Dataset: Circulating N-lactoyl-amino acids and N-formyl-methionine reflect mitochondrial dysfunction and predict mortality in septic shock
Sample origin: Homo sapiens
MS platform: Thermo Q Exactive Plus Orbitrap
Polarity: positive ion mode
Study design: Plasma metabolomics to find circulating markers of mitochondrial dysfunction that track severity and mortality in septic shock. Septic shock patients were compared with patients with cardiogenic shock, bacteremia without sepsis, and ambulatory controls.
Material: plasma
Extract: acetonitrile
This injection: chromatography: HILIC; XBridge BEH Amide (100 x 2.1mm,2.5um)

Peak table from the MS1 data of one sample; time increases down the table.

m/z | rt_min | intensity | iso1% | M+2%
218.092 | 1.81 | 4.0e5 | - | -
468.309 | 1.81 | 2.3e5 | - | -
904.589 | 1.81 | 2.1e5 | - | -
99.055 | 1.81 | 1.5e5 | - | -
285.123 | 1.81 | 9.5e4 | - | -
374.142 | 1.83 | 1.6e6 | 21 | -
192.159 | 1.83 | 9.0e5 | - | -
215.139 | 1.83 | 8.6e5 | - | -
141.102 | 1.83 | 7.9e5 | - | -
167.078 | 1.83 | 6.0e5 | - | -
82.065 | 1.83 | 4.6e5 | - | -
86.060 | 1.83 | 4.0e5 | - | -
398.326 | 1.83 | 3.1e5 | - | -
166.078 | 1.83 | 2.4e5 | - | -
549.140 | 1.83 | 2.1e5 | - | -
758.623 | 1.83 | 1.4e5 | - | -
167.079 | 1.85 | 4.8e5 | - | -
152.062 | 1.85 | 3.4e5 | - | -
571.122 | 1.85 | 2.6e5 | - | -
873.773 | 1.85 | 2.5e5 | - | -
115.050 | 1.85 | 2.2e5 | - | -
441.152 | 1.85 | 2.0e5 | - | -
122.058 | 1.85 | 1.5e5 | - | -
774.599 | 1.85 | 1.2e5 | - | -
101.073 | 1.87 | 1.6e6 | 10 | -
187.144 | 1.87 | 2.1e5 | - | -
198.033 | 1.87 | 2.0e5 | - | -
371.298 | 1.87 | 1.6e5 | - | -
70.029 | 1.87 | 1.1e5 | - | -
368.279 | 1.89 | 4.9e5 | - | -
87.055 | 1.89 | 4.3e5 | - | -
227.060 | 1.89 | 2.8e5 | - | -
362.112 | 1.89 | 1.8e5 | - | -
193.163 | 1.89 | 9.8e4 | - | -
126.012 | 1.91 | 1.4e6 | - | -
129.066 | 1.91 | 8.5e5 | - | -
246.068 | 1.91 | 6.4e5 | - | -
303.123 | 1.91 | 2.8e5 | - | -
394.102 | 1.91 | 1.9e5 | - | -
178.090 | 1.91 | 1.7e5 | - | -
